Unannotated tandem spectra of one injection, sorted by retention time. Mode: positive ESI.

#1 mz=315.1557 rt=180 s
105.076[45%]|213.879[50%]|258.898[48%]|261.858[53%]|269.878[47%]|294.923[61%]|
296.915[47%]|307.885[56%]|312.936[100%]|315.155[84%]

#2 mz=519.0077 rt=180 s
173.009[15%]|339.942[22%]|395.487[16%]|431.125[19%]|471.453[18%]|480.494[28%]|
498.493[30%]|507.501[100%]|507.999[26%]|510.004[24%]

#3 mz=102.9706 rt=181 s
84.960[100%]|90.525[19%]|99.683[4%]|102.974[15%]

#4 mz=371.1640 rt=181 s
189.043[11%]|207.053[8%]|233.069[16%]|251.081[16%]|277.094[12%]|321.123[5%]|
337.170[8%]|348.161[100%]|348.663[26%]|349.160[5%]

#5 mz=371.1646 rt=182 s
207.053[16%]|231.064[7%]|233.066[14%]|251.079[8%]|277.097[16%]|326.153[6%]|
337.671[13%]|348.162[100%]|348.663[27%]|351.206[6%]

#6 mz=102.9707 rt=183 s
84.047[23%]|84.960[100%]|84.981[13%]|88.025[31%]|102.972[63%]

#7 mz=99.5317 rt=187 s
79.017[24%]|80.992[7%]|88.023[100%]|97.028[28%]|98.031[11%]

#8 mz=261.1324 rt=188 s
174.996[6%]|196.086[11%]|202.072[6%]|206.893[5%]|207.053[12%]|233.067[10%]|
238.081[5%]|249.119[6%]|251.084[11%]|261.130[100%]

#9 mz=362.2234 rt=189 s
89.060[78%]|133.085[100%]|155.101[14%]|164.102[6%]|175.095[7%]|177.112[59%]|
199.125[9%]|221.138[12%]|265.163[8%]|283.177[8%]

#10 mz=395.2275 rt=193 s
89.060[81%]|133.086[100%]|134.092[13%]|166.090[30%]|177.112[43%]|188.104[18%]|
210.116[17%]|232.130[17%]|283.173[21%]|395.226[16%]

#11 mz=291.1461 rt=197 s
183.079[9%]|189.046[21%]|196.087[12%]|207.055[27%]|218.095[15%]|233.069[18%]|
251.082[18%]|277.094[24%]|289.125[13%]|291.146[100%]

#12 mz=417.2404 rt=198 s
133.086[100%]|177.112[29%]|284.290[26%]|368.868[23%]|368.897[20%]|378.881[22%]|
391.204[23%]|400.200[19%]|415.211[26%]|415.258[27%]

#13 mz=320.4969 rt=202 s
174.117[45%]|189.093[65%]|196.137[63%]|207.108[84%]|218.157[42%]|233.130[100%]|
240.174[51%]|251.146[70%]|262.195[61%]|277.169[83%]

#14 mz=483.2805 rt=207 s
89.060[100%]|144.084[37%]|283.898[39%]|360.847[39%]|374.819[67%]|410.834[43%]|
428.863[37%]|446.863[82%]|464.876[98%]|466.863[58%]

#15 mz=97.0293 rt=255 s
78.991[100%]

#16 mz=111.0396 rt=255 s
79.017[100%]|88.025[82%]|100.034[77%]

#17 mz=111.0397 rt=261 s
74.930[7%]|79.017[23%]|87.004[19%]|88.023[100%]|88.046[9%]|91.021[6%]|
97.031[43%]|99.015[13%]|100.035[8%]|109.041[7%]

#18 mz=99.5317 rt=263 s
79.017[66%]|80.994[24%]|88.024[100%]|97.011[22%]|97.029[78%]|98.032[18%]

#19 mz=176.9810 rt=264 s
85.020[13%]|140.962[7%]|149.056[14%]|165.980[14%]|174.987[27%]|176.980[100%]

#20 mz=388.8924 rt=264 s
310.917[38%]|314.836[44%]|334.864[63%]|352.867[71%]|368.883[71%]|369.884[53%]|
370.876[100%]|371.878[53%]|381.871[46%]|387.213[87%]

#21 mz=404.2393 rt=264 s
187.110[72%]|256.885[63%]|296.847[75%]|327.229[60%]|330.850[80%]|363.248[61%]|
368.876[96%]|386.880[100%]|387.885[70%]|388.901[65%]

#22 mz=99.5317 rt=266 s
79.017[39%]|87.006[15%]|88.022[100%]|88.952[7%]|91.026[38%]|97.029[98%]

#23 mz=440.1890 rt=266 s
103.075[10%]|214.982[15%]|232.997[18%]|251.008[12%]|325.009[9%]|349.004[11%]|
367.024[10%]|409.029[17%]|431.185[25%]|440.189[100%]

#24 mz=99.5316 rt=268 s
79.020[24%]|80.991[8%]|82.022[16%]|88.025[95%]|91.027[14%]|97.028[100%]|
97.127[4%]

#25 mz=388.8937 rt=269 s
290.908[36%]|334.865[29%]|350.879[37%]|355.884[25%]|368.886[29%]|370.879[70%]|
373.863[28%]|386.899[25%]|387.220[56%]|388.897[100%]

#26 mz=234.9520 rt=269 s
91.887[7%]|178.206[10%]|216.945[41%]|234.953[100%]

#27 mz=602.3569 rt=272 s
103.075[11%]|133.120[4%]|147.098[4%]|191.133[4%]|351.078[4%]|582.313[4%]|
599.352[11%]|599.861[10%]|600.371[5%]|602.355[100%]

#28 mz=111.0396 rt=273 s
79.017[49%]|81.013[44%]|86.994[44%]|88.023[100%]|91.031[14%]|94.034[14%]|
99.014[42%]|99.922[23%]|100.035[41%]|105.014[40%]

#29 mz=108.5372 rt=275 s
90.953[69%]|95.036[100%]|100.032[87%]

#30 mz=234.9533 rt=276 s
163.028[9%]|172.909[22%]|180.924[18%]|187.982[9%]|198.933[29%]|217.017[12%]|
217.938[16%]|227.210[10%]|234.955[100%]

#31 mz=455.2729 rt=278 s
87.047[4%]|117.091[6%]|194.120[4%]|202.948[5%]|330.911[4%]|333.370[5%]|
387.063[5%]|416.325[4%]|452.775[9%]|455.274[100%]

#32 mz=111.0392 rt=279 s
74.976[35%]|87.005[43%]|88.023[93%]|91.026[100%]|92.989[51%]|97.029[83%]|
99.012[47%]|100.030[20%]|105.018[62%]|109.031[47%]

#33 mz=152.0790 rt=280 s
114.037[100%]|138.022[72%]|139.029[46%]|142.028[70%]|150.075[65%]|152.080[75%]

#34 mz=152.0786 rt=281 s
97.991[21%]|114.036[28%]|120.058[25%]|122.056[28%]|129.042[17%]|129.062[100%]|
138.068[76%]|141.070[21%]|147.023[20%]|152.075[40%]

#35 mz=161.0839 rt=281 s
84.960[100%]|97.995[20%]|120.056[37%]|120.975[31%]|134.954[25%]|138.019[13%]|
141.962[20%]|143.993[57%]|156.035[37%]|161.084[12%]

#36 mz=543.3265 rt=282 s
103.075[7%]|133.085[7%]|147.104[13%]|217.121[5%]|251.079[6%]|429.824[6%]|
540.322[7%]|540.824[13%]|541.336[8%]|543.324[100%]

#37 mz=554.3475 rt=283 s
103.076[100%]|117.089[42%]|147.102[85%]|161.121[37%]|177.120[38%]|325.845[30%]|
342.824[26%]|405.262[27%]|446.365[25%]|490.931[26%]

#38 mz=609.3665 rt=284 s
117.095[5%]|160.106[4%]|191.124[5%]|271.916[4%]|283.904[4%]|421.268[4%]|
606.371[4%]|606.885[6%]|607.387[7%]|609.365[100%]

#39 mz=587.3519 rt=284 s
103.075[18%]|177.115[14%]|228.141[8%]|350.887[7%]|423.281[9%]|566.799[8%]|
570.575[9%]|584.355[10%]|584.844[9%]|587.350[100%]

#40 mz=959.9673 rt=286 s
479.285[5%]|496.007[6%]|579.724[6%]|700.342[10%]|753.647[5%]|773.320[5%]|
781.697[6%]|933.692[6%]|957.996[8%]|959.966[100%]

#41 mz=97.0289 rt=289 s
78.999[100%]

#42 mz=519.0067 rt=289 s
89.056[12%]|165.101[14%]|341.897[12%]|368.967[13%]|441.312[14%]|480.137[13%]|
498.497[49%]|507.503[100%]|508.013[16%]|516.509[21%]

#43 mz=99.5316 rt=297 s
79.017[12%]|88.022[100%]|89.618[7%]|90.526[24%]|99.531[16%]

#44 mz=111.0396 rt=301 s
78.001[49%]|79.018[39%]|88.023[100%]|89.025[46%]|91.026[99%]|93.125[11%]|
93.961[27%]|97.024[8%]|99.012[24%]

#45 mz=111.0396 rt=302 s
87.009[37%]|88.022[100%]|96.010[28%]|100.031[26%]

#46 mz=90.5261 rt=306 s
79.016[63%]|88.024[100%]|88.684[15%]

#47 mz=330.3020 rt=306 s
190.120[38%]|216.921[39%]|238.862[49%]|252.912[50%]|255.247[36%]|276.910[42%]|
283.893[43%]|290.895[32%]|294.277[100%]|312.928[56%]

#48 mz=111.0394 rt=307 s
87.003[69%]|87.885[10%]|88.019[10%]|91.021[24%]|92.955[100%]|92.979[87%]|
99.976[53%]|100.036[66%]

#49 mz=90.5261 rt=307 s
79.017[39%]|88.023[100%]|88.049[6%]|88.904[6%]

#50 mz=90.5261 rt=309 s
79.019[71%]|82.150[17%]|88.024[100%]

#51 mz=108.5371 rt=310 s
79.018[90%]|87.019[57%]|88.024[37%]|96.010[100%]|97.034[31%]|100.034[52%]|
100.091[13%]

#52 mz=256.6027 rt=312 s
135.082[100%]|155.001[28%]|178.051[24%]|227.079[26%]|236.090[86%]|236.946[31%]|
237.110[27%]|245.095[74%]|247.084[29%]|254.097[47%]

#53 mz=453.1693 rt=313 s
117.110[45%]|147.103[48%]|158.093[49%]|188.090[44%]|245.068[43%]|300.898[63%]|
353.145[51%]|359.866[49%]|431.521[47%]|453.173[100%]

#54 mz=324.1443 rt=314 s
83.085[56%]|115.041[47%]|129.032[54%]|137.059[66%]|157.047[47%]|277.097[100%]|
277.150[73%]|278.092[42%]|312.109[45%]|322.280[94%]

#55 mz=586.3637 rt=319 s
103.074[6%]|117.091[5%]|133.086[3%]|177.115[3%]|512.755[3%]|583.351[10%]|
583.875[5%]|584.358[3%]|584.793[4%]|586.361[100%]

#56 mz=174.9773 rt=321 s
109.098[9%]|135.974[13%]|138.966[10%]|156.954[17%]|156.975[44%]|158.972[13%]|
165.084[14%]|167.025[10%]|167.162[3%]|174.977[100%]

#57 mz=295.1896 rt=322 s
155.143[21%]|162.133[21%]|212.917[24%]|241.194[21%]|264.927[27%]|266.040[17%]|
266.962[22%]|278.175[18%]|278.921[21%]|295.190[100%]

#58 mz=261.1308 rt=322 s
194.913[14%]|202.925[8%]|233.855[1%]|239.889[5%]|239.935[5%]|244.891[3%]|
259.113[3%]|261.130[100%]

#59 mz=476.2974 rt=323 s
117.092[28%]|131.111[11%]|135.103[13%]|147.101[28%]|148.104[12%]|264.081[11%]|
405.853[11%]|428.849[13%]|474.314[19%]|476.303[100%]

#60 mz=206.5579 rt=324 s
84.957[61%]|84.975[78%]|105.034[95%]|121.085[56%]|125.002[79%]|125.990[100%]|
152.954[54%]|181.054[52%]|185.023[65%]|195.048[97%]

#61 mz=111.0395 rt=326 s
76.943[8%]|79.018[32%]|88.024[83%]|91.027[40%]|97.029[100%]|100.034[47%]

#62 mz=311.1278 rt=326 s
142.936[8%]|169.063[6%]|246.870[6%]|253.904[7%]|264.088[5%]|286.908[9%]|
291.896[13%]|300.913[8%]|309.194[11%]|311.125[100%]

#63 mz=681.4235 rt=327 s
103.075[7%]|173.108[5%]|177.113[7%]|459.819[5%]|466.854[5%]|678.400[5%]|
678.908[13%]|679.373[4%]|679.440[9%]|681.421[100%]

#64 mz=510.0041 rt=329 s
187.110[14%]|272.168[13%]|318.891[18%]|416.233[16%]|453.959[22%]|480.476[18%]|
494.383[13%]|498.490[40%]|501.595[14%]|507.502[100%]

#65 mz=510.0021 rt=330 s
177.111[13%]|329.981[12%]|423.188[18%]|454.551[12%]|495.348[11%]|495.823[14%]|
498.498[36%]|498.992[21%]|507.496[100%]|507.998[25%]

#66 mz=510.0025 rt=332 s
230.928[28%]|247.941[35%]|352.145[25%]|353.301[25%]|424.734[27%]|436.497[25%]|
471.989[26%]|498.487[90%]|507.497[100%]|507.999[75%]

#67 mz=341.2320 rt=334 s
135.121[9%]|219.244[10%]|223.924[8%]|251.244[9%]|270.924[8%]|309.147[10%]|
318.955[7%]|324.239[10%]|339.242[10%]|341.227[100%]

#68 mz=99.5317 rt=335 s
79.018[28%]|87.042[16%]|88.023[97%]|88.066[12%]|97.030[100%]

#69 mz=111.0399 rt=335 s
87.006[26%]|88.024[100%]|91.973[7%]|97.027[17%]|99.018[35%]|100.032[19%]

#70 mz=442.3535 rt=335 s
112.116[12%]|123.084[8%]|141.109[15%]|174.078[8%]|214.157[11%]|226.894[9%]|
232.154[9%]|285.250[19%]|439.782[9%]|442.355[100%]

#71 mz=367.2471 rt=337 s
215.884[8%]|233.089[7%]|296.863[8%]|311.337[7%]|314.847[10%]|337.384[8%]|
357.184[8%]|361.206[8%]|362.783[6%]|367.246[100%]

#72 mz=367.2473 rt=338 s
147.103[5%]|197.059[5%]|257.108[4%]|267.283[5%]|285.820[4%]|327.883[5%]|
346.338[7%]|359.873[5%]|365.233[6%]|367.245[100%]

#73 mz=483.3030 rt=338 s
103.080[18%]|117.091[36%]|143.120[18%]|199.229[15%]|265.108[21%]|351.031[17%]|
417.776[16%]|464.856[14%]|481.294[35%]|483.304[100%]

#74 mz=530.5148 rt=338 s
152.058[35%]|165.134[38%]|249.944[48%]|280.932[34%]|435.829[31%]|482.291[40%]|
508.491[29%]|510.799[30%]|527.829[100%]|528.961[32%]

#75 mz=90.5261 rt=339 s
79.018[91%]|88.022[100%]|88.532[14%]

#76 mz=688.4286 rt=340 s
103.075[7%]|129.090[4%]|324.810[4%]|378.066[6%]|405.284[4%]|417.829[5%]|
685.419[6%]|685.941[7%]|686.452[4%]|688.433[100%]

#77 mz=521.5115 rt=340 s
367.777[32%]|442.486[56%]|453.947[41%]|498.491[93%]|498.997[39%]|507.501[100%]|
508.008[73%]|510.012[38%]|510.280[36%]|516.507[35%]

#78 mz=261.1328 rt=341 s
93.947[2%]|202.928[9%]|207.138[6%]|219.047[3%]|221.044[5%]|224.173[6%]|
232.962[6%]|242.779[2%]|247.126[6%]|261.132[100%]

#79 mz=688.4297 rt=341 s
334.855[12%]|362.379[12%]|435.838[11%]|453.282[11%]|474.145[17%]|481.266[15%]|
492.129[12%]|523.277[13%]|531.254[14%]|688.423[100%]

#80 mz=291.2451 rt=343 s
112.033[64%]|165.890[69%]|176.897[44%]|194.909[100%]|224.892[68%]|245.127[61%]|
259.051[54%]|272.906[57%]|278.930[67%]|285.144[55%]

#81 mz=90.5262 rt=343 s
79.019[55%]|87.004[30%]|88.022[100%]

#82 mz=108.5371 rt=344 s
88.023[38%]|90.951[27%]|98.510[100%]

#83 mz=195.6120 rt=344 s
95.062[15%]|131.002[14%]|149.010[15%]|150.017[17%]|158.967[27%]|167.025[28%]|
176.093[14%]|176.979[100%]|183.183[13%]|184.098[16%]

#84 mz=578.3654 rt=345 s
117.091[5%]|145.123[4%]|353.859[4%]|360.864[4%]|568.020[5%]|575.350[5%]|
575.857[4%]|576.364[5%]|576.862[4%]|578.365[100%]

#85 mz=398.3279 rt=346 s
161.100[6%]|232.935[5%]|237.219[6%]|299.910[5%]|310.916[6%]|349.874[5%]|
357.148[7%]|378.010[6%]|383.290[18%]|398.326[100%]

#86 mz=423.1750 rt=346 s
277.008[10%]|348.863[6%]|351.129[6%]|369.139[5%]|370.139[8%]|387.150[9%]|
389.171[6%]|405.161[99%]|406.162[29%]|423.172[100%]

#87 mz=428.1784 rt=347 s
277.003[28%]|322.883[26%]|351.131[32%]|369.148[27%]|370.148[26%]|405.159[61%]|
406.162[63%]|417.997[21%]|423.177[100%]|428.177[91%]

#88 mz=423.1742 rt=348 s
240.987[5%]|247.082[4%]|351.133[14%]|369.143[21%]|370.141[4%]|387.149[14%]|
405.159[100%]|406.166[14%]|407.150[5%]|423.172[69%]

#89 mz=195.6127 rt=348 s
109.103[27%]|132.004[15%]|139.020[14%]|140.959[15%]|149.012[33%]|158.972[14%]|
167.024[28%]|176.976[100%]|184.105[43%]|184.961[19%]

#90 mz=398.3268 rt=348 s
232.940[20%]|296.293[99%]|297.296[23%]|314.879[14%]|347.211[15%]|355.122[14%]|
389.741[14%]|389.859[18%]|395.965[18%]|398.330[100%]

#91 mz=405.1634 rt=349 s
241.937[7%]|258.992[10%]|287.190[12%]|305.197[7%]|318.871[9%]|367.153[13%]|
368.869[10%]|387.149[29%]|388.241[8%]|405.162[100%]

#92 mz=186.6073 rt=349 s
97.994[32%]|130.999[70%]|148.120[27%]|149.012[92%]|157.085[57%]|167.023[81%]|
184.960[100%]

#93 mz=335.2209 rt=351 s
242.249[22%]|253.221[15%]|256.047[23%]|273.161[21%]|276.907[26%]|286.342[16%]|
308.308[13%]|315.192[16%]|331.036[24%]|335.217[100%]

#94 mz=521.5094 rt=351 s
103.075[29%]|340.899[27%]|371.244[24%]|397.474[24%]|413.904[41%]|498.497[43%]|
499.003[29%]|507.497[100%]|507.998[41%]|518.302[38%]

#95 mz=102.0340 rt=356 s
79.017[17%]|84.959[100%]|88.023[73%]|97.031[45%]

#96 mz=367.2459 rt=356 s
207.176[23%]|258.858[21%]|284.312[20%]|288.178[15%]|311.044[19%]|319.223[16%]|
321.130[24%]|351.244[16%]|365.131[22%]|367.248[100%]

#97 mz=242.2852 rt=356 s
133.064[32%]|139.107[20%]|149.011[27%]|191.113[46%]|203.043[28%]|219.071[42%]|
229.051[20%]|230.825[35%]|230.931[100%]|239.935[33%]

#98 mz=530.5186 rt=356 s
105.045[87%]|244.906[74%]|368.809[81%]|432.167[72%]|446.337[84%]|456.830[78%]|
465.980[100%]|492.277[77%]|499.022[84%]|523.792[93%]

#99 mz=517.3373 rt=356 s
89.060[15%]|232.926[13%]|395.485[12%]|401.237[13%]|422.029[13%]|465.826[15%]|
498.487[13%]|504.143[18%]|507.487[18%]|517.334[100%]

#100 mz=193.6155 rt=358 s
109.101[36%]|112.989[30%]|131.000[100%]|149.010[53%]|158.967[29%]|167.028[58%]|
174.972[78%]|176.979[100%]|177.001[44%]|179.191[34%]

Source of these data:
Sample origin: Homo sapiens
MS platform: maXis
Preparation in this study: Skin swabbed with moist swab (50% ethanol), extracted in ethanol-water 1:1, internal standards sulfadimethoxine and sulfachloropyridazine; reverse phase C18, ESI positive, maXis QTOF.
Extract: ethanol-water 1:1
Material: facial skin swab
Method: C18 reverse phase, ESI positive, maXis
Clinical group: healthy
Data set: Shiseido skin samples
Tags: skin, beauty products
